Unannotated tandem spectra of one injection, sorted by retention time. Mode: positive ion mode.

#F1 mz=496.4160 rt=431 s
89.0565 625 / 127.1119 442 / 163.1162 269 / 177.1123 624 / 236.1421 509 / 249.1308 413 / 283.1807 999 / 315.2414 317 / 459.2744 273 / 467.2936 298 / 479.3676 636 / 480.3426 754 / 480.3699 265 / 480.3907 265

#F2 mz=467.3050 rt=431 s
157.1104 79 / 307.1924 46 / 327.2352 42 / 364.0929 49 / 365.3055 67 / 405.2806 75 / 411.3060 71 / 420.2906 53 / 422.2820 51 / 424.2955 114 / 429.3671 56 / 437.3029 77 / 453.3057 63 / 467.3119 999

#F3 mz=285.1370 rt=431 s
121.0703 735 / 121.1008 911 / 134.1050 676 / 146.1017 764 / 187.0754 881 / 189.0704 735 / 199.1776 794 / 202.1633 676 / 203.0344 676 / 211.0808 999 / 219.1068 672 / 224.1446 705 / 239.1418 647 / 240.2321 735

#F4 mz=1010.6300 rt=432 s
330.1362 40 / 377.3113 113 / 520.0835 301 / 522.1008 45 / 616.1429 158 / 617.1448 124 / 634.1504 999 / 635.1596 194 / 635.1832 58 / 637.1672 76 / 926.4663 43

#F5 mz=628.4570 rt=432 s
136.0616 525 / 137.0643 47 / 251.1774 99 / 252.1079 249 / 252.1836 71 / 253.1942 47 / 293.2269 93 / 294.2309 53 / 353.2602 271 / 377.3208 999 / 378.3241 181

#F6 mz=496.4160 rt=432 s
133.0851 394 / 236.1488 495 / 315.2452 999 / 316.2561 308 / 365.2938 303 / 438.2224 367 / 439.3194 691 / 460.3470 385 / 461.3462 348 / 467.2844 303 / 468.3696 568 / 479.2658 403 / 479.3430 294 / 482.3683 614

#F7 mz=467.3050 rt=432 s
239.1511 146 / 241.1229 115 / 279.1225 128 / 344.2271 195 / 367.2623 256 / 367.2881 323 / 406.3384 173 / 419.2817 117 / 425.2893 113 / 425.3400 122 / 429.2778 339 / 437.3116 146 / 448.3289 145 / 467.3112 999

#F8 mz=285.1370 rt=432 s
107.0735 810 / 130.0725 540 / 155.0684 999 / 168.0890 567 / 179.1049 726 / 181.1046 486 / 191.1095 756 / 197.1370 486 / 199.1097 837 / 210.1439 756 / 221.1090 594 / 225.1288 837 / 241.1885 648 / 242.1212 837

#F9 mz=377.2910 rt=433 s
81.0706 196 / 155.0846 243 / 157.1054 169 / 185.1319 220 / 211.1482 267 / 227.1809 262 / 237.1648 454 / 251.1801 999 / 252.1900 409 / 253.1918 607 / 265.1980 286 / 293.2091 279 / 293.2306 929 / 307.2391 309

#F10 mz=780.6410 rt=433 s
86.0961 83 / 125.0019 66 / 184.0731 999 / 597.4786 293 / 597.5103 54 / 598.4924 98 / 599.4850 52 / 721.4773 266 / 722.4794 80

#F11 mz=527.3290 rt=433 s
389.2759 168 / 390.2907 155 / 391.3003 75 / 431.2889 662 / 432.3010 171 / 445.3051 185 / 446.3152 973 / 447.3201 345 / 463.3205 308 / 463.3687 73 / 485.3241 235 / 486.3286 112 / 512.3572 106 / 527.3248 999

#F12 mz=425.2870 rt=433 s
152.0836 503 / 193.1614 724 / 215.0942 739 / 247.1478 585 / 267.1729 533 / 283.1794 670 / 298.1921 472 / 299.1845 497 / 350.2717 609 / 352.2712 650 / 365.2936 999 / 407.2827 466 / 407.3044 547 / 408.2937 784

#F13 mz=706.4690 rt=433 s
270.0718 999 / 271.0753 132 / 664.3992 43 / 665.4002 57 / 706.4639 211

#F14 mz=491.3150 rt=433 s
83.0864 40 / 125.0985 46 / 240.1519 45 / 311.1948 374 / 395.2502 42 / 409.3579 49 / 415.3245 58 / 445.2704 45 / 449.2931 78 / 451.2717 62 / 451.3138 223 / 452.3197 114 / 461.2558 45 / 491.3187 999

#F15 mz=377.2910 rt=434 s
157.1142 205 / 195.1207 196 / 197.1332 166 / 237.1631 151 / 251.1790 554 / 252.1826 696 / 253.1965 424 / 254.2015 177 / 269.2278 255 / 283.2431 153 / 293.2299 999 / 294.2328 326 / 307.2444 218 / 377.2888 266

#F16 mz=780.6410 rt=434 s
86.0959 52 / 125.0003 60 / 184.0728 999 / 185.0786 55 / 575.4822 43 / 575.5094 68 / 597.4832 588 / 598.4919 190 / 721.4742 406 / 722.4825 137 / 723.4810 52

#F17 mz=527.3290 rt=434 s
389.2897 162 / 389.4168 155 / 391.3019 117 / 431.2929 674 / 432.2672 244 / 432.2940 145 / 445.3164 186 / 446.3109 999 / 446.3335 394 / 447.3124 137 / 463.3049 158 / 464.3201 187 / 488.2668 220 / 527.3262 764

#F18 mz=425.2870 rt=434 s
121.1018 421 / 145.1047 518 / 187.1077 425 / 190.0582 395 / 231.2118 473 / 283.1657 401 / 285.1953 486 / 299.1998 531 / 300.1811 493 / 300.1982 999 / 368.2740 415 / 385.2232 505 / 409.3106 434 / 425.2924 534

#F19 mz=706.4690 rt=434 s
270.0723 999 / 270.2098 56 / 271.0726 240 / 271.0836 60 / 313.1468 96 / 325.1144 122 / 545.3616 46 / 664.3998 119 / 665.3953 81 / 704.4393 47

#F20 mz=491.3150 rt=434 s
103.0394 106 / 281.2234 101 / 318.7951 101 / 343.2322 106 / 385.2394 106 / 418.3053 194 / 449.2955 317 / 451.2748 445 / 451.3148 159 / 452.3239 152 / 473.3025 93 / 475.3477 110 / 477.3353 93 / 491.3186 999

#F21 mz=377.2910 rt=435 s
145.0996 237 / 183.1137 945 / 197.1363 388 / 199.1516 339 / 209.1335 311 / 235.1409 371 / 251.1675 340 / 251.1801 501 / 252.1831 695 / 253.1922 799 / 293.2288 999 / 294.2309 314 / 297.2605 362 / 307.2481 278

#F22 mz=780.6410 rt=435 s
124.9980 54 / 184.0727 999 / 597.4832 207 / 598.4865 43 / 721.4780 172 / 722.4810 80

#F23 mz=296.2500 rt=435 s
95.0854 983 / 149.1320 718 / 173.1345 577 / 184.1155 515 / 198.1899 999 / 205.1028 562 / 213.1265 874 / 213.1630 484 / 227.1092 937 / 252.1417 484 / 256.2554 761 / 256.2747 701 / 279.2151 481 / 281.1850 747

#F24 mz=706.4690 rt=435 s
69.0700 68 / 124.1253 66 / 252.1211 96 / 259.2374 447 / 270.0756 999 / 271.0786 143 / 288.2287 79 / 327.2687 68 / 381.2202 68 / 461.3817 99 / 519.4067 83 / 604.3771 83 / 664.3901 189 / 665.4081 81

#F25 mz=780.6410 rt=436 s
86.0968 82 / 124.9965 42 / 184.0721 999 / 597.4850 155 / 598.4957 40 / 721.4814 72

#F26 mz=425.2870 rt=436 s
145.1002 709 / 173.0954 352 / 187.1136 999 / 189.0959 535 / 239.1845 580 / 249.1572 388 / 253.1432 383 / 255.1426 683 / 280.1875 357 / 310.3184 382 / 387.2479 953 / 392.3135 355 / 407.2975 572 / 409.3103 744

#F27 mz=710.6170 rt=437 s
133.1025 99 / 259.2440 186 / 272.2578 89 / 276.2680 999 / 277.2542 46 / 277.2731 195 / 294.2755 76 / 350.3076 47 / 368.3158 80 / 530.4930 428 / 531.4944 102 / 532.5056 194 / 533.5090 56 / 548.4871 95

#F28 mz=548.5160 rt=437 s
79.0564 103 / 135.1139 109 / 259.2405 166 / 272.2563 111 / 276.2704 999 / 277.2798 130 / 294.2819 115 / 338.3128 66 / 507.3123 75 / 509.3151 149 / 509.3406 83 / 510.3326 70 / 511.3319 122 / 520.3371 70

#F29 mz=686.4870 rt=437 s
127.0348 113 / 136.0605 232 / 175.0620 102 / 183.1188 76 / 251.1746 79 / 251.1871 78 / 253.1938 143 / 293.2276 233 / 303.2247 53 / 310.1159 408 / 321.2574 146 / 377.3207 999 / 378.3244 161 / 445.3105 102

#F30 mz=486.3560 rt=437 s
133.1062 437 / 145.1006 470 / 153.0569 195 / 162.1076 229 / 187.1561 222 / 283.2614 316 / 334.2097 235 / 413.3102 665 / 444.3842 208 / 445.3046 999 / 447.2836 282 / 449.2895 589 / 449.3139 195 / 471.2992 208

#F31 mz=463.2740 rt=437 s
109.0633 22 / 229.1174 42 / 243.1290 21 / 355.2281 89 / 407.2945 44 / 420.3221 51 / 421.3099 22 / 423.3291 83 / 425.3022 42 / 431.3006 23 / 447.3015 27 / 449.0407 27 / 449.3040 62 / 463.2807 999

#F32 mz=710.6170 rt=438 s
219.2091 52 / 259.2403 212 / 272.2601 88 / 276.2682 999 / 277.2708 191 / 294.2795 91 / 368.3148 91 / 530.4931 492 / 531.4794 51 / 531.5013 154 / 532.4863 44 / 532.5087 150 / 533.5000 51 / 548.5001 47

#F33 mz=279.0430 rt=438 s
81.0675 126 / 113.0902 341 / 123.1185 141 / 133.0951 109 / 143.1643 118 / 159.0803 113 / 181.0706 109 / 201.0481 999 / 209.0941 104 / 223.1514 350 / 246.2290 109 / 248.1466 145 / 253.1506 154 / 257.1759 154

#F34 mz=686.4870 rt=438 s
136.0609 531 / 175.0623 138 / 251.1790 175 / 253.1948 89 / 293.2244 144 / 294.2336 157 / 310.1193 446 / 311.1133 94 / 377.3163 999 / 377.3342 238 / 378.3160 249 / 378.3471 77 / 379.3229 81 / 512.3818 100

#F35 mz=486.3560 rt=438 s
111.0442 327 / 155.0877 382 / 227.1331 535 / 252.1516 764 / 269.1938 262 / 313.1835 546 / 402.3254 295 / 443.3796 426 / 446.2769 360 / 447.2834 447 / 447.3123 255 / 453.3222 295 / 457.3356 240 / 486.3625 999

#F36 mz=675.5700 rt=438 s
79.0514 135 / 250.0740 166 / 339.2476 999 / 340.2578 182 / 550.5010 93 / 630.3808 86

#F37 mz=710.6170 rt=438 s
259.2413 169 / 272.2579 151 / 276.2682 999 / 277.2709 283 / 294.2803 80 / 350.3041 80 / 368.3159 90 / 530.4935 368 / 531.4949 142 / 532.5065 214 / 533.5114 50 / 548.5010 55

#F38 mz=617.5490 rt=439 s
97.0651 693 / 108.0930 668 / 155.1519 624 / 165.1584 549 / 173.1324 846 / 205.1999 774 / 207.1817 599 / 289.2025 924 / 297.2553 624 / 299.0991 699 / 309.2172 699 / 335.2515 724 / 449.0929 999 / 519.3756 874

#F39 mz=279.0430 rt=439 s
67.0565 143 / 111.0788 306 / 171.1236 134 / 173.0553 592 / 181.1109 287 / 181.1564 149 / 183.0426 277 / 199.1411 201 / 201.0325 262 / 201.0471 999 / 209.1554 181 / 211.1567 201 / 249.1681 239 / 266.1425 229

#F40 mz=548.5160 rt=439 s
105.0722 57 / 133.1023 73 / 179.1087 40 / 259.2423 170 / 260.2453 83 / 272.2573 236 / 276.2685 999 / 277.2722 255 / 294.2790 126 / 295.2807 55 / 338.2983 60 / 368.3200 44 / 507.3654 49 / 530.4929 60

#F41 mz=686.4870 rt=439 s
108.0878 91 / 136.0633 999 / 175.0583 115 / 251.1817 208 / 293.2297 189 / 310.1161 618 / 311.1274 96 / 316.7380 144 / 377.3154 987 / 378.3320 177 / 395.2286 414 / 489.2463 112 / 603.3763 110 / 671.3948 105

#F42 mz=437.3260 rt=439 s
133.1000 404 / 189.1162 958 / 265.1537 565 / 281.1703 343 / 289.1979 303 / 360.3324 827 / 378.3402 535 / 379.2717 363 / 392.3371 293 / 405.3073 626 / 409.2768 363 / 419.2723 454 / 420.3437 999 / 437.3301 535

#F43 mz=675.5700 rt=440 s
187.1508 389 / 339.2460 957 / 339.2609 820 / 379.2869 583 / 395.2820 999 / 464.2796 302 / 624.3102 690 / 643.3729 362

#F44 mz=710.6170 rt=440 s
259.2400 130 / 272.2587 128 / 273.2555 65 / 276.2682 999 / 277.2715 177 / 294.2782 68 / 368.3170 102 / 530.4910 441 / 531.4977 176 / 532.5058 193 / 548.5046 115

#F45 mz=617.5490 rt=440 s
131.0817 999 / 248.1288 465 / 248.2377 448 / 263.2416 689 / 272.1516 465 / 279.2272 413 / 313.2972 448 / 340.2969 413 / 376.3081 689 / 383.1436 482 / 448.4334 448 / 556.3374 448 / 559.3115 431 / 589.3471 741

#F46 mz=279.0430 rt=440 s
81.0729 405 / 95.0877 228 / 117.0678 161 / 145.0974 177 / 175.1553 228 / 177.1591 215 / 192.0477 392 / 201.0488 999 / 267.1403 190

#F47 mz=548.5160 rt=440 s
247.2314 81 / 259.2352 94 / 259.2503 141 / 260.2380 105 / 272.2595 153 / 273.2593 50 / 276.2679 999 / 277.2486 95 / 277.2706 228 / 294.2799 148 / 350.3028 62 / 519.4979 42 / 530.4931 222 / 548.5192 103

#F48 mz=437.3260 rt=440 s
155.0890 561 / 219.1148 383 / 223.1197 999 / 223.1413 356 / 256.2054 383 / 273.1393 466 / 281.1507 411 / 297.1700 315 / 313.1448 603 / 315.1894 370 / 337.2091 342 / 375.3065 397 / 399.2878 561 / 405.2727 342

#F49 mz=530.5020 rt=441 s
138.1215 57 / 259.2403 155 / 276.2690 999 / 277.2708 189 / 278.3013 51

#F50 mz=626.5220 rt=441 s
89.0592 58 / 136.0614 60 / 283.2632 999 / 284.2627 393 / 378.3171 61 / 535.3172 51 / 609.7241 48

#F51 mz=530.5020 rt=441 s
259.2458 175 / 276.2682 999 / 276.2917 80 / 277.2676 123 / 296.2608 40 / 488.3225 59 / 530.4941 536

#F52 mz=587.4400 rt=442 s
81.0685 358 / 176.0725 436 / 248.0946 589 / 362.2034 333 / 384.3344 538 / 398.2017 999 / 421.0161 333 / 447.2651 436 / 472.3365 436 / 544.2747 615 / 569.4466 589 / 570.3702 845

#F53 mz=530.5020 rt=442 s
93.0690 49 / 259.2410 82 / 260.2475 40 / 276.2700 999 / 276.2989 85 / 277.2705 206 / 307.2132 47 / 337.2796 43 / 424.3097 42 / 471.2837 48

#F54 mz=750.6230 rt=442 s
103.0332 238 / 257.0528 999 / 314.0865 148 / 421.3166 170 / 552.0850 170 / 553.3167 454 / 636.2770 272 / 691.4120 216 / 717.5553 250 / 735.6031 148

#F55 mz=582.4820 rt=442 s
177.1098 129 / 283.2308 71 / 283.2648 999 / 284.2747 132 / 327.1894 105 / 371.2214 139 / 377.3160 101 / 421.3499 152 / 457.3030 81 / 492.1249 71 / 493.3150 71 / 505.2926 169 / 521.4136 61 / 566.3044 68

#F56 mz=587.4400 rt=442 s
176.0710 546 / 259.2111 102 / 307.0039 155 / 377.3154 187 / 416.3186 999 / 420.1741 180 / 431.2450 164 / 542.3922 125 / 551.4340 109 / 553.3260 250

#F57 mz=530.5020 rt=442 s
259.2304 99 / 273.7396 57 / 276.2666 999 / 277.2681 261 / 487.3630 41 / 530.4954 688

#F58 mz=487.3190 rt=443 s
121.1036 59 / 159.0818 148 / 203.1454 133 / 261.2021 154 / 383.3055 112 / 403.3402 65 / 408.2623 56 / 428.3181 74 / 449.2779 222 / 449.3036 999 / 450.3073 112 / 455.3069 56 / 456.3205 62 / 470.2881 98

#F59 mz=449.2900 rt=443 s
161.1300 70 / 187.1069 62 / 209.1318 54 / 249.1481 54 / 259.2415 107 / 267.1810 62 / 298.2607 80 / 301.2712 64 / 311.1948 56 / 381.2734 96 / 409.2725 153 / 409.3050 999 / 410.3205 381 / 434.6725 78

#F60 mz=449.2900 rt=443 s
125.0795 134 / 133.1118 58 / 185.1270 67 / 215.1033 52 / 265.1641 78 / 285.1853 108 / 327.1737 58 / 339.2234 56 / 381.2744 221 / 381.3144 101 / 409.3119 999 / 410.2940 92 / 410.3130 429 / 411.3216 108

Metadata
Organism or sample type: Lecanicillium psalliotae
MS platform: Xevo TQ MS
Medium: brown rice
Strain: H35
Dataset: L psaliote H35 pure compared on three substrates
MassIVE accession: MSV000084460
